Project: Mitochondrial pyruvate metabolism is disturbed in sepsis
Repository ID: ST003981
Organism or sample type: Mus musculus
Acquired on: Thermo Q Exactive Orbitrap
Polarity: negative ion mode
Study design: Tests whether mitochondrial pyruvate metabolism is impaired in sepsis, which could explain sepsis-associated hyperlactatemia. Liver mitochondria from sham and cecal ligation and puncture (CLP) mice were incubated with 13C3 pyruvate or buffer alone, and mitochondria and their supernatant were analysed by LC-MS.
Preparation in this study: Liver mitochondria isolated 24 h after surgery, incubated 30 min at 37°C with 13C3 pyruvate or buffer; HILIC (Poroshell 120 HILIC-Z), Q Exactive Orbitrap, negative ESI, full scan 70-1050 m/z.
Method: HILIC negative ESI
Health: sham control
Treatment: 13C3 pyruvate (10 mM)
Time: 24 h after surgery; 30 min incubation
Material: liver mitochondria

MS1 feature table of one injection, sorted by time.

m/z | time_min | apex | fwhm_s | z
414.368 | 28.14 | 6.4e5 | 16 | -
325.211 | 28.15 | 1.3e6 | 16 | -
383.289 | 28.15 | 5.5e5 | 33 | -
249.168 | 28.16 | 1.8e6 | 14 | -
509.359 | 28.16 | 8.6e5 | 18 | -
358.240 | 28.16 | 6.3e5 | 16 | -
291.159 | 28.16 | 5.8e5 | 13 | -
368.242 | 28.17 | 1.7e6 | 74 | -
359.081 | 28.17 | 6.5e5 | 36 | -
268.227 | 28.18 | 7.8e5 | 19 | -
412.316 | 28.18 | 4.9e5 | 18 | -
248.164 | 28.19 | 1.1e7 | 14 | -
139.076 | 28.19 | 3.1e6 | 14 | -
318.182 | 28.19 | 2.7e6 | 16 | -
328.247 | 28.19 | 2.4e6 | 31 | 1
262.180 | 28.19 | 1.1e6 | 21 | -
384.237 | 28.19 | 1.0e6 | 15 | -
456.306 | 28.19 | 5.7e5 | 14 | -
316.211 | 28.19 | 5.3e5 | 18 | -
299.232 | 28.20 | 4.7e6 | 16 | 1
320.179 | 28.20 | 1.1e6 | 15 | -
370.221 | 28.20 | 6.0e5 | 17 | -
331.230 | 28.20 | 5.5e5 | 17 | -
400.269 | 28.20 | 5.3e5 | 35 | -
335.208 | 28.20 | 4.9e5 | 18 | -
398.253 | 28.20 | 4.8e5 | 56 | -
373.232 | 28.20 | 4.8e5 | 16 | -
126.092 | 28.21 | 5.6e5 | 14 | -
241.180 | 28.22 | 4.6e5 | 14 | -
141.092 | 28.23 | 1.2e7 | 22 | 1
409.305 | 28.23 | 7.5e6 | 11 | 1
330.226 | 28.23 | 3.1e6 | 18 | -
405.259 | 28.23 | 4.6e5 | 38 | -
337.236 | 28.24 | 5.6e5 | 16 | -
498.288 | 28.26 | 4.8e6 | 13 | 1
252.159 | 28.26 | 2.1e6 | 15 | -
322.195 | 28.26 | 1.2e6 | 18 | -
511.375 | 28.26 | 8.4e5 | 21 | -
321.201 | 28.26 | 6.1e5 | 18 | -
323.195 | 28.26 | 5.0e5 | 12 | -
375.247 | 28.26 | 4.9e5 | 18 | -
286.229 | 28.26 | 4.9e5 | 17 | -
310.237 | 28.27 | 2.1e6 | 13 | 1
428.283 | 28.27 | 5.6e5 | 14 | -
319.185 | 28.27 | 5.3e5 | 19 | -
320.198 | 28.29 | 3.9e6 | 20 | -
279.206 | 28.31 | 2.0e6 | 16 | 1
427.280 | 28.32 | 2.0e6 | 19 | -
296.221 | 28.32 | 9.4e5 | 25 | -
469.327 | 28.32 | 8.0e5 | 14 | -
264.196 | 28.33 | 2.3e6 | 18 | 1
183.139 | 28.34 | 1.1e6 | 47 | -
257.211 | 28.34 | 4.8e5 | 16 | -
463.316 | 28.35 | 1.4e6 | 18 | -
251.152 | 28.35 | 6.0e5 | 16 | -
407.278 | 28.36 | 9.5e5 | 14 | -
419.103 | 28.36 | 8.8e5 | 37 | -
484.411 | 28.36 | 5.8e5 | 14 | -
372.256 | 28.38 | 6.9e5 | 26 | -
313.077 | 28.39 | 5.6e5 | 13 | -
371.253 | 28.41 | 3.3e6 | 28 | -
372.329 | 28.42 | 9.4e5 | 14 | -
361.236 | 28.42 | 8.4e5 | 13 | -
359.261 | 28.42 | 6.5e5 | 20 | -
361.268 | 28.42 | 5.7e5 | 14 | -
407.290 | 28.44 | 1.4e6 | 17 | 1
94.980 | 28.44 | 5.2e5 | 211 | -
358.257 | 28.45 | 3.5e6 | 20 | -
351.263 | 28.46 | 9.9e6 | 14 | 1
314.232 | 28.46 | 9.2e5 | 14 | -
425.300 | 28.47 | 2.7e6 | 15 | 1
128.108 | 28.47 | 1.8e6 | 20 | -
222.149 | 28.48 | 1.0e6 | 15 | -
371.326 | 28.49 | 4.3e6 | 21 | -
185.154 | 28.49 | 3.1e6 | 18 | -
387.240 | 28.50 | 5.4e5 | 24 | -
355.294 | 28.51 | 6.8e5 | 21 | -
368.151 | 28.52 | 5.0e5 | 63 | -
281.211 | 28.53 | 1.1e6 | 16 | 1
533.431 | 28.53 | 4.7e5 | 11 | -
266.211 | 28.54 | 1.1e7 | 17 | 1
169.017 | 28.55 | 1.9e6 | 283 | -
302.187 | 28.55 | 1.4e6 | 16 | -
467.311 | 28.55 | 4.7e5 | 33 | -
393.274 | 28.57 | 1.6e6 | 16 | 1
423.284 | 28.57 | 1.1e6 | 22 | 1
302.232 | 28.59 | 1.1e6 | 17 | -
451.316 | 28.59 | 7.0e5 | 33 | -
392.362 | 28.59 | 5.4e5 | 15 | -
465.296 | 28.59 | 4.7e5 | 80 | -
221.154 | 28.60 | 2.7e6 | 13 | 1
346.200 | 28.61 | 2.7e6 | 16 | 1
322.237 | 28.61 | 8.8e5 | 45 | -
412.288 | 28.61 | 5.6e5 | 63 | -
233.154 | 28.62 | 4.0e6 | 14 | 1
363.263 | 28.63 | 1.1e6 | 14 | -
411.285 | 28.64 | 2.0e6 | 66 | -
382.258 | 28.64 | 7.8e5 | 34 | -
349.283 | 28.64 | 6.3e5 | 22 | -
477.332 | 28.65 | 1.8e6 | 15 | 1
311.221 | 28.65 | 9.9e5 | 14 | -
279.195 | 28.65 | 8.1e5 | 13 | -
578.490 | 28.66 | 8.5e5 | 116 | -
350.231 | 28.67 | 1.9e6 | 16 | -
265.137 | 28.67 | 7.0e5 | 8 | -
347.148 | 28.69 | 7.1e5 | 12 | -
354.262 | 28.70 | 1.5e6 | 25 | 1
401.300 | 28.70 | 6.2e5 | 14 | -
266.147 | 28.71 | 1.3e6 | 11 | -
96.960 | 28.71 | 1.1e6 | 11 | -
96.959 | 28.71 | 6.4e5 | 11 | -
423.321 | 28.72 | 9.4e5 | 43 | 1
295.237 | 28.73 | 6.7e5 | 15 | -
338.268 | 28.73 | 6.2e5 | 65 | -
453.287 | 28.74 | 4.9e5 | 13 | -
429.295 | 28.74 | 1.3e6 | 22 | 1
398.289 | 28.74 | 1.1e6 | 45 | 1
415.316 | 28.74 | 1.1e6 | 31 | 1
384.273 | 28.74 | 8.6e5 | 32 | -
299.232 | 28.76 | 2.8e6 | 16 | 1
379.258 | 28.76 | 6.5e5 | 49 | -
197.154 | 28.77 | 5.4e6 | 16 | 1
408.274 | 28.77 | 4.9e5 | 17 | -
265.140 | 28.80 | 8.6e5 | 11 | -
384.284 | 28.80 | 5.8e5 | 22 | -
436.317 | 28.81 | 1.5e6 | 14 | -
419.253 | 28.81 | 6.2e5 | 14 | -
265.141 | 28.81 | 5.5e5 | 3 | -
399.285 | 28.82 | 2.6e6 | 16 | 1
254.248 | 28.82 | 5.5e5 | 12 | -
352.247 | 28.83 | 2.6e6 | 25 | -
267.195 | 28.83 | 1.5e6 | 12 | 1
262.180 | 28.83 | 1.1e6 | 15 | -
444.306 | 28.84 | 9.3e5 | 20 | -
247.169 | 28.85 | 6.6e5 | 17 | -
370.258 | 28.86 | 1.2e6 | 18 | -
429.324 | 28.86 | 1.1e6 | 18 | -
353.250 | 28.86 | 5.7e5 | 17 | -
357.273 | 28.87 | 1.4e6 | 16 | -
453.368 | 28.89 | 8.0e6 | 20 | -
393.346 | 28.89 | 6.4e6 | 20 | 1
361.211 | 28.90 | 5.0e5 | 13 | -
297.151 | 28.92 | 1.2e7 | 14 | 1
454.372 | 28.92 | 2.2e6 | 20 | -
480.343 | 28.94 | 4.8e5 | 18 | -
243.195 | 28.98 | 1.7e6 | 13 | -
392.242 | 28.99 | 9.0e5 | 14 | -
343.294 | 28.99 | 4.7e5 | 20 | -
271.227 | 29.00 | 3.2e6 | 17 | 1
332.221 | 29.00 | 6.9e5 | 21 | -
311.269 | 29.02 | 9.8e5 | 18 | -
466.364 | 29.03 | 4.9e5 | 13 | -
295.226 | 29.07 | 3.2e6 | 13 | 1
437.337 | 29.07 | 1.3e6 | 14 | 1
310.176 | 29.08 | 3.2e6 | 2 | -
441.295 | 29.09 | 1.6e6 | 16 | -
221.154 | 29.09 | 1.4e6 | 13 | 1
130.944 | 29.10 | 1.4e7 | 7 | -
475.317 | 29.10 | 6.4e5 | 15 | -
199.170 | 29.11 | 6.7e6 | 13 | 1
346.257 | 29.11 | 9.1e5 | 28 | -
347.231 | 29.11 | 4.7e5 | 34 | -
433.306 | 29.12 | 2.0e6 | 13 | 1
465.332 | 29.12 | 1.7e6 | 15 | 1
336.252 | 29.12 | 1.2e6 | 55 | -
493.327 | 29.12 | 5.2e5 | 17 | -
401.256 | 29.16 | 1.2e6 | 16 | 1
234.113 | 29.16 | 8.4e5 | 14 | -
425.300 | 29.17 | 8.8e6 | 14 | -
340.247 | 29.17 | 1.0e6 | 16 | -
258.206 | 29.17 | 5.6e5 | 13 | -
453.295 | 29.17 | 5.5e5 | 23 | -
367.294 | 29.17 | 5.3e5 | 33 | -
400.305 | 29.19 | 4.8e5 | 31 | -
426.303 | 29.20 | 2.2e6 | 15 | 1
130.944 | 29.21 | 1.4e7 | 9 | -
279.162 | 29.21 | 7.0e5 | 12 | -
268.227 | 29.22 | 1.4e6 | 17 | -
328.247 | 29.23 | 5.3e6 | 14 | -
313.237 | 29.23 | 6.9e5 | 14 | -
284.222 | 29.25 | 4.6e6 | 16 | 1
278.222 | 29.25 | 7.4e5 | 13 | -
330.226 | 29.26 | 1.6e6 | 17 | -
427.280 | 29.27 | 3.1e6 | 14 | 1
247.169 | 29.27 | 1.3e6 | 14 | 1
385.305 | 29.27 | 1.1e6 | 20 | -
371.289 | 29.28 | 7.8e6 | 13 | -
252.159 | 29.28 | 1.8e6 | 14 | -
329.250 | 29.28 | 1.1e6 | 16 | -
488.348 | 29.28 | 6.2e5 | 14 | -
403.235 | 29.28 | 5.0e5 | 16 | -
505.256 | 29.28 | 4.7e5 | 11 | -
305.172 | 29.30 | 6.7e5 | 12 | -
334.237 | 29.31 | 1.7e6 | 13 | -
372.293 | 29.33 | 1.7e6 | 12 | -
441.332 | 29.33 | 5.9e5 | 21 | -
400.288 | 29.33 | 4.8e5 | 17 | -
365.279 | 29.35 | 1.9e6 | 36 | 1
223.164 | 29.35 | 4.7e5 | 11 | -
447.321 | 29.37 | 7.0e5 | 16 | -
